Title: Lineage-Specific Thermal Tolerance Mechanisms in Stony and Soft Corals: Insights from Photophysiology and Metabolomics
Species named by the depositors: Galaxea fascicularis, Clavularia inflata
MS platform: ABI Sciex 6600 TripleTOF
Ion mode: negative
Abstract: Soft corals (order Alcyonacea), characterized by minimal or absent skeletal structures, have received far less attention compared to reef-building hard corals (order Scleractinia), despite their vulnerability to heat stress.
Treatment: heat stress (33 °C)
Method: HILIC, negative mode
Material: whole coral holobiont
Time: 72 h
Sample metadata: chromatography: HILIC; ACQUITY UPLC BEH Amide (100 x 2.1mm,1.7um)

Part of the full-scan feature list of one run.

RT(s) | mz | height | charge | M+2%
365 | 710.8275 | 4.8e3 | - | -
365 | 559.0070 | 4.6e3 | - | -
365 | 641.0081 | 4.2e3 | - | -
365 | 486.9697 | 3.5e3 | - | -
366 | 458.9070 | 2.8e4 | - | -
366 | 564.8706 | 1.8e4 | - | -
366 | 498.8999 | 1.7e4 | - | -
366 | 482.8682 | 1.6e4 | - | -
366 | 164.9777 | 1.6e4 | - | -
366 | 588.8332 | 1.2e4 | - | -
366 | 604.8642 | 1.0e4 | - | -
366 | 522.8627 | 1.0e4 | - | -
366 | 371.0411 | 1.0e4 | - | -
366 | 670.8362 | 8.4e3 | - | -
366 | 519.0142 | 8.3e3 | - | -
366 | 694.7957 | 6.7e3 | - | -
366 | 1094.6938 | 4.7e3 | - | -
366 | 882.7590 | 4.4e3 | - | -
366 | 776.7992 | 3.5e3 | - | -
366 | 734.7888 | 3.3e3 | - | -
366 | 470.9920 | 2.9e3 | - | -
366 | 988.7219 | 2.6e3 | - | -
366 | 294.9027 | 3.3e4 | 1 | -
366 | 310.9339 | 3.1e4 | - | -
366 | 376.9055 | 2.8e4 | - | -
366 | 400.8660 | 2.5e4 | - | -
366 | 416.8974 | 1.8e4 | 1 | -
366 | 612.7946 | 1.3e4 | - | -
366 | 506.8299 | 1.2e4 | - | -
366 | 440.8579 | 1.2e4 | - | -
366 | 289.0383 | 1.0e4 | - | -
366 | 355.0100 | 8.5e3 | - | -
366 | 437.0122 | 7.9e3 | - | -
366 | 546.8212 | 7.3e3 | - | -
366 | 718.7607 | 6.5e3 | - | -
366 | 930.6858 | 5.3e3 | - | -
366 | 840.7527 | 4.5e3 | - | -
366 | 542.9762 | 4.5e3 | - | -
366 | 477.0054 | 4.3e3 | - | -
366 | 652.7891 | 4.2e3 | - | -
